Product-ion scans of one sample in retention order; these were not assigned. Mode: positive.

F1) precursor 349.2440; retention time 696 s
strong (>30%): 107.023 149.931 216.923 307.141 318.851 347.142 347.207 347.254

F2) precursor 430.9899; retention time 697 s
strong (>30%): 226.950
medium (5-30%): 158.962 158.988 203.084 311.292 428.106 429.323
weak (<5%): 205.120 220.268 227.960 271.111 312.294 320.868 415.258

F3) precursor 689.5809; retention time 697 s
strong (>30%): 519.367 621.473 622.473 643.454
medium (5-30%): 158.963 185.120 301.212 408.284 520.365 603.464 623.473 644.444 686.440 687.451

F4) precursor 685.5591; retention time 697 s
strong (>30%): 519.364 621.471 683.433
medium (5-30%): 207.100 214.150 226.948 262.104 301.215 365.241 407.274 416.223 622.473 643.446 681.423

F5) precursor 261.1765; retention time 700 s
strong (>30%): 219.159 242.883 259.096 259.122 259.202

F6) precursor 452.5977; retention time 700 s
strong (>30%): 144.980 193.116 226.949 228.263 252.862 253.955 309.956 317.861 371.163 407.142 410.393 413.273 449.367 450.321

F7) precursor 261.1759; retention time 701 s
strong (>30%): 136.059 155.154 167.886 180.997 259.067 259.121 259.274

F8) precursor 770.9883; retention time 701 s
strong (>30%): 226.950
medium (5-30%): 158.962 225.269 227.959 362.927 430.911 498.904 509.694 566.890 634.874 683.958 701.391 702.861 767.505

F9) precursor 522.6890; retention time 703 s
strong (>30%): 184.887 188.080 242.279 252.882 254.285 270.315 271.330 320.858 415.358 453.277 457.358 503.312 520.466 520.587

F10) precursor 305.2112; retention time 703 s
strong (>30%): 135.053 236.904 275.876 286.188 302.122 303.101 303.147 305.209

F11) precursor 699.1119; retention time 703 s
strong (>30%): 226.950 362.926 430.916 566.892
medium (5-30%): 115.113 227.945 301.291 425.150 498.901 566.981 634.882 696.636 697.471 697.530

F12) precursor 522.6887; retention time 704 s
strong (>30%): 99.053 108.942 138.065 226.950 270.312 273.149 350.267 388.849 450.510 480.514 492.545 503.307 520.577 520.818

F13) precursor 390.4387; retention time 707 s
strong (>30%): 97.861 133.088 139.032 177.009 184.892 186.884 241.994 244.132 290.998 297.330 349.058 349.270 371.221 388.385

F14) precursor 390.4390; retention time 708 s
strong (>30%): 94.071 121.086 226.945 233.145 241.848 244.162 252.879 299.110 330.193 346.411 347.286 350.993 371.230 372.233

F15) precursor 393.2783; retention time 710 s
strong (>30%): 158.964 188.990 190.965 226.949 240.251 249.135 333.700 387.880 390.286 390.368 390.844 391.124 391.259 391.373

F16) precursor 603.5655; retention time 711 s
strong (>30%): 226.949 226.975 227.960 232.143 301.130 309.987 394.298 430.913 465.229 492.950 573.344 600.886 601.455 601.549

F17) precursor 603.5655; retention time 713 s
strong (>30%): 90.976 226.948 265.960 291.192 316.780 325.191 401.987 430.919 468.918 469.669 571.350 595.897 601.352 601.461

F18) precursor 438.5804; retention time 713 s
strong (>30%): 106.957 136.122 158.965 165.011 226.946 231.084 301.117 322.866 348.204 385.134 393.221 403.425 420.106 426.374

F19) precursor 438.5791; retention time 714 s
strong (>30%): 149.016 175.139 226.948 228.263 267.046 273.140 305.171 315.110 338.121 370.811 371.163 394.408 397.267 421.359

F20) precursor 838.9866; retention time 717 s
strong (>30%): 226.950 362.921 430.912 702.854
medium (5-30%): 158.962 227.954 294.931 301.082 566.892 567.891 596.527 634.871 770.859 835.567

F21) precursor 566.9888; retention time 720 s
strong (>30%): 158.963 226.950 294.943 362.927 430.914
medium (5-30%): 265.969 282.317 363.924 546.348 563.345 563.595 564.609 565.422 565.485

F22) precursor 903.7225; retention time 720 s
strong (>30%): 226.952 591.263 851.505 901.547
medium (5-30%): 158.963 362.926 430.916 498.904 516.247 519.242 520.249 607.287 770.859 884.536

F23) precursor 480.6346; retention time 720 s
strong (>30%): 226.949 244.123 344.072 346.950 427.230 441.291
medium (5-30%): 141.079 213.007 226.251 243.300 257.309 343.224 439.305 462.460

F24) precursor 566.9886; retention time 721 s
strong (>30%): 226.950 294.936 362.926 430.915
medium (5-30%): 158.964 282.314 287.357 301.165 327.833 498.913 522.558 564.601 565.372 565.476

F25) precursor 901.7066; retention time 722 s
strong (>30%): 226.953 566.878 851.516 883.546
medium (5-30%): 362.926 430.912 591.263 592.261 634.878 823.529 824.518 825.519 838.821 884.544

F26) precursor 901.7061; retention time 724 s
strong (>30%): 226.952 430.918 591.259 883.537 884.533
medium (5-30%): 158.964 227.951 566.892 592.275 702.878 770.861 823.516 851.497 851.532

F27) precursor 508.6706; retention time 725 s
strong (>30%): 158.971 215.257 226.947 256.262 256.305 284.285 360.180 442.102 442.299 505.373 505.520 506.492 506.557 508.674

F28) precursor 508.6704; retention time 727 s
strong (>30%): 158.959 199.124 256.266 256.295 257.273 262.870 269.013 270.317 304.892 442.331 469.994 505.451 506.527 506.566

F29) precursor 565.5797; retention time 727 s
strong (>30%): 158.963 226.951 294.936 362.925 430.914
medium (5-30%): 227.953 237.177 279.226 284.284 363.926 407.345 510.556 547.475 563.478

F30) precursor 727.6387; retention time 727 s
strong (>30%): 685.432 686.439
medium (5-30%): 117.064 119.085 158.967 207.090 306.161 414.323 681.482 682.473 687.438 724.578 725.025 725.668

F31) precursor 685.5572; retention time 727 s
strong (>30%): 226.950 683.433
medium (5-30%): 146.120 148.036 159.967 184.886 206.981 213.977 231.194 277.142 315.193 362.923 625.403 683.508

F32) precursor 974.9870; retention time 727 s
strong (>30%): 226.949 294.939 702.859
medium (5-30%): 158.964 362.926 399.332 430.910 431.913 498.894 657.278 770.850 905.746 906.835 940.806

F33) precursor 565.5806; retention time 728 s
strong (>30%): 226.950 362.923 430.911 491.405 492.407
medium (5-30%): 158.959 237.182 279.234 294.941 407.352 449.394 450.399 479.406 522.564

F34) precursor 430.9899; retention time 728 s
strong (>30%): 226.950
medium (5-30%): 90.977 158.961 159.967 294.933 429.318
weak (<5%): 293.174 294.245 307.185 311.294 399.204 426.721 428.177 429.228

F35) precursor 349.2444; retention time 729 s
strong (>30%): 208.760 216.918 218.169 226.198 239.905 275.125 332.268 347.172 347.254 347.300

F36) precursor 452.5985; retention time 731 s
strong (>30%): 54.932 168.826 179.155 259.101 333.257 369.040 371.264 383.236 385.285 385.332 411.458 413.370 419.962 449.762

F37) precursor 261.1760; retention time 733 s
strong (>30%): 105.013 122.102 129.125 188.979 259.116 259.140

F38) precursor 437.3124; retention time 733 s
strong (>30%): 184.885 253.875 301.178 371.164 397.259 402.257
medium (5-30%): 226.954 252.890 282.308 320.863 434.328 435.224

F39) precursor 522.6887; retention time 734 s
strong (>30%): 102.089 140.963 271.292 519.341 519.395 520.583 522.684
medium (5-30%): 152.137 310.309 385.887 434.366 487.262 512.659 519.831

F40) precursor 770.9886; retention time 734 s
strong (>30%): 158.962 226.950 498.896
medium (5-30%): 102.918 197.977 200.120 200.954 227.951 294.871 362.923 430.911 566.888 634.876 702.916

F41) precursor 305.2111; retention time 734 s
strong (>30%): 114.063 141.065 153.981 303.103 303.152 303.182

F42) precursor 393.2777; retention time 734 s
strong (>30%): 120.985 158.964 159.952 185.049 187.066 202.010 226.951 227.948 256.970 299.244 309.105 329.243 372.825 391.199

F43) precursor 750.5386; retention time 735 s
strong (>30%): 709.381 710.384 711.378
medium (5-30%): 270.996 712.384 713.372 747.861
weak (<5%): 294.927 336.239 337.923 431.190 447.914 463.914 522.247

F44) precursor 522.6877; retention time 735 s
strong (>30%): 184.885 252.972 257.101 270.270 270.316 271.317 284.288 388.861 417.222 455.177 481.353 519.319 520.378 520.578

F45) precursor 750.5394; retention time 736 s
strong (>30%): 709.380 710.384 711.380
medium (5-30%): 226.946 521.213 694.342 709.486 712.380 713.390 746.850 747.840
weak (<5%): 262.125 494.549 748.563

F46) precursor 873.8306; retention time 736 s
strong (>30%): 226.950
medium (5-30%): 82.046 158.962 265.963 294.943 362.926 430.909 447.251 469.930 498.910 594.290 643.480 871.583 871.680

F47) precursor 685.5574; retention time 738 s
strong (>30%): 683.768
medium (5-30%): 159.044 227.061 231.211 363.128 386.138 431.117 508.039 512.112 582.680 622.791 634.174 664.408 683.061

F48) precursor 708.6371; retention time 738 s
strong (>30%): 439.419 495.507 496.511 551.597 663.779
medium (5-30%): 440.414 497.516 552.604 553.607 607.686 608.690 664.780 665.784 705.849

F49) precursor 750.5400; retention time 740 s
strong (>30%): 709.735 710.737 711.736
medium (5-30%): 685.777 693.687 712.740
weak (<5%): 686.776 694.692 695.698 713.745

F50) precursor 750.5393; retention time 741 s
strong (>30%): 709.740 710.744 711.740
medium (5-30%): 685.780 693.699 712.744
weak (<5%): 227.063 686.790 694.701 695.699 713.747

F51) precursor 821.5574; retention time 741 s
strong (>30%): 685.779 686.782
medium (5-30%): 159.045 161.187 163.207 217.038 227.065 312.082 363.102 431.124 455.986 488.589 687.793 819.884

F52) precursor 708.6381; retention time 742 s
strong (>30%): 495.517 551.607 663.790 664.794
medium (5-30%): 439.425 496.521 552.610 607.700 608.704 665.797
weak (<5%): 440.427 497.524 553.613 685.779

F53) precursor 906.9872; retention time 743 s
strong (>30%): 227.064 245.224 295.085 363.111 431.128 635.197 904.019
medium (5-30%): 159.044 243.198 243.241 249.283 499.153 771.241 905.029

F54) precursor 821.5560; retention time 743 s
strong (>30%): 685.780 686.782
medium (5-30%): 146.170 158.173 159.041 160.197 161.186 162.204 227.061 486.533 487.153 687.789 704.733 757.849

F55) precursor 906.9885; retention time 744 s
strong (>30%): 227.064 363.109 635.197
medium (5-30%): 159.044 241.300 242.294 245.217 266.098 431.131 500.151 567.176 703.216 771.237 904.021

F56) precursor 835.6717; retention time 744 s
strong (>30%): 173.165 227.063 431.131 567.171 703.206
medium (5-30%): 159.044 175.213 177.228 315.360 363.108 499.150 635.181 635.217 771.862

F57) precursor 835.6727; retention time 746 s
strong (>30%): 173.121 227.007 363.012 567.033
medium (5-30%): 159.005 174.121 175.166 295.012 353.289 431.018 568.043 703.039 707.291 771.044

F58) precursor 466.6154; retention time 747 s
strong (>30%): 129.986 158.960 210.092 226.951 233.133 242.285 265.957 364.932 399.186 411.284 435.229 463.280 463.781 464.503

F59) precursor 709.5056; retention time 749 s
strong (>30%): 495.262 551.325 663.449 664.450 709.513
medium (5-30%): 363.165 383.131 439.204 440.206 494.560 496.267 552.327 607.386 665.449

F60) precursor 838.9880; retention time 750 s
strong (>30%): 226.948 430.910 566.887
medium (5-30%): 158.959 173.075 227.949 362.926 432.909 498.905 634.869 635.860 702.858 703.855 800.319

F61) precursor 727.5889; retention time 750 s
strong (>30%): 685.432 686.431
medium (5-30%): 226.948 430.903 687.441
weak (<5%): 200.957 265.966 294.928 312.306 355.289 446.887 467.378 545.460 688.432

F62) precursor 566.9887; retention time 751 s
strong (>30%): 158.992 226.990 362.990 430.988
medium (5-30%): 293.023 294.993 332.324 420.962 459.041 497.338 522.646 525.590 564.458 564.748

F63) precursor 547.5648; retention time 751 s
strong (>30%): 547.565
medium (5-30%): 106.968 111.064 130.009 185.914 266.021 336.171 447.318 481.343 482.348 503.310 544.646 545.456 545.505

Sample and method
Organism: Cyanobacteria
MS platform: maXis
Study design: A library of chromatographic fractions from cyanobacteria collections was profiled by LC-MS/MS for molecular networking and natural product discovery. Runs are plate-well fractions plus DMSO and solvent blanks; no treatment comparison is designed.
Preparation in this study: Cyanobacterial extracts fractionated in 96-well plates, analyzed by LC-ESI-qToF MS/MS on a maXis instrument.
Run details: method: LC-ESI-qToF MS/MS, maXis
Dataset: Cyanobacteria
